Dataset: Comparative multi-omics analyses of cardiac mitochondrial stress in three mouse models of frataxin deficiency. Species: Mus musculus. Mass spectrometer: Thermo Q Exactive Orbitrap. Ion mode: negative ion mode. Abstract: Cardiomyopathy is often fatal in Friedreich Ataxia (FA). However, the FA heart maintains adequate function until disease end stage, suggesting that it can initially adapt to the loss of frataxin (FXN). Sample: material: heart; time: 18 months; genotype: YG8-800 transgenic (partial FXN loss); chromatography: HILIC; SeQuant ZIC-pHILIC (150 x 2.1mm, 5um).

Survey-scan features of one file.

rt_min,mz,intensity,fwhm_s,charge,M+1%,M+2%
18.69,121.052,4.2e5,5,-,-,-
18.69,193.073,4.2e5,5,-,-,-
18.69,160.052,4.0e5,5,-,-,-
18.69,137.047,3.9e5,6,-,-,-
18.69,133.041,3.8e5,5,-,-,-
18.69,173.047,3.5e5,5,-,-,-
18.69,114.936,3.4e5,5,-,-,-
18.69,205.073,3.4e5,5,-,-,-
18.69,208.073,3.4e5,6,-,-,-
18.69,189.078,3.4e5,5,-,-,-
18.69,177.078,3.2e5,5,-,-,-
18.69,108.057,3.0e5,5,-,-,-
18.69,115.004,3.0e5,8,-,-,-
18.69,180.078,2.9e5,5,-,-,-
18.69,159.068,2.9e5,5,-,-,-
18.69,135.056,2.8e5,5,-,-,-
18.69,187.062,2.8e5,5,-,-,-
18.69,157.052,2.7e5,5,-,-,-
18.69,147.068,2.7e5,5,-,-,-
18.69,217.003,2.6e5,9,-,-,-
18.69,151.062,2.4e5,6,-,-,-
18.69,249.978,2.3e5,5,-,-,-
18.69,141.067,2.1e5,6,-,-,-
18.69,203.057,2.1e5,6,-,-,-
18.69,192.078,1.9e5,6,-,-,-
18.69,202.073,1.8e5,6,-,-,-
18.69,171.067,1.8e5,5,-,-,-
18.69,172.958,1.8e5,5,-,-,-
18.69,190.062,1.8e5,5,-,-,-
18.69,184.073,1.8e5,6,-,-,-
18.69,209.068,1.7e5,6,-,-,-
18.69,221.068,1.7e5,5,-,-,-
18.69,168.078,1.7e5,6,-,-,-
18.69,189.042,1.7e5,5,-,-,-
18.69,144.057,1.6e5,5,-,-,-
18.69,188.058,1.6e5,6,-,-,-
18.69,123.039,1.6e5,8,-,-,-
18.69,232.975,1.6e5,10,-,-,-
18.69,153.067,1.5e5,5,-,-,-
18.69,116.934,1.5e5,5,-,-,-
18.69,159.031,1.5e5,5,-,-,-
18.69,190.073,1.4e5,6,-,-,-
18.69,158.036,1.4e5,5,-,-,-
18.69,135.068,1.4e5,6,-,-,-
18.69,165.078,1.4e5,5,-,-,-
18.69,218.068,1.4e5,6,-,-,-
18.69,176.057,1.3e5,5,-,-,-
18.69,146.072,1.3e5,8,-,-,-
18.69,181.073,1.3e5,6,-,-,-
18.69,223.083,1.3e5,8,-,-,-
18.69,142.062,1.3e5,6,-,-,-
18.69,181.062,1.2e5,6,-,-,-
18.69,207.089,1.2e5,22,-,-,-
18.69,219.089,1.2e5,4,-,-,-
18.69,160.062,1.1e5,6,-,-,-
18.69,108.009,1.1e5,5,-,-,-
18.69,173.083,1.1e5,19,-,-,-
18.69,235.084,1.0e5,6,-,-,-
18.69,200.058,9.9e4,12,-,-,-
18.69,142.041,9.7e4,5,-,-,-
18.69,214.073,9.7e4,18,-,-,-
18.69,172.062,9.4e4,5,-,-,-
18.69,139.034,9.3e4,5,-,-,-
18.69,230.068,9.2e4,6,-,-,-
18.69,157.971,9.0e4,19,-,-,-
18.69,140.054,8.3e4,19,-,-,-
18.69,165.067,8.2e4,6,-,-,-
18.69,172.052,8.1e4,19,-,-,-
18.69,152.083,8.1e4,5,-,-,-
18.69,210.088,7.9e4,8,-,-,-
18.69,198.088,7.7e4,6,-,-,-
18.69,245.053,7.7e4,6,-,-,-
18.69,101.983,7.4e4,10,-,-,-
18.69,291.989,6.9e4,4,-,-,-
18.69,222.088,5.7e4,8,-,-,-
18.69,96.045,5.6e4,12,-,-,-
18.69,77.014,4.8e4,6,-,-,-
18.78,161.020,3.5e4,10,-,-,-
18.80,146.966,3.4e5,11,-,-,-
18.80,114.936,2.4e5,11,-,-,-
18.80,116.934,1.1e5,10,-,-,-
18.80,92.033,8.3e4,13,-,-,-
18.84,115.004,3.6e5,9,-,-,-
18.84,122.072,6.7e4,19,-,-,-
18.84,185.047,5.1e4,9,-,-,-
18.86,118.015,4.1e5,34,-,-,-
18.86,132.020,2.9e5,13,-,-,-
18.86,160.051,2.8e5,13,-,-,-
18.86,156.030,2.7e5,22,-,-,-
18.86,151.015,2.4e5,13,-,-,-
18.86,103.015,2.2e5,34,-,-,-
18.86,173.047,2.1e5,13,-,-,-
18.86,147.068,2.0e5,13,-,-,-
18.86,180.078,1.6e5,13,-,-,-
18.86,118.005,1.3e5,13,-,-,-
18.86,153.067,1.2e5,13,-,-,-
18.86,107.996,7.5e4,19,-,-,-
18.86,112.988,7.3e4,19,-,-,-
18.86,147.056,6.0e4,20,-,-,-
18.88,182.057,4.1e5,13,-,-,-
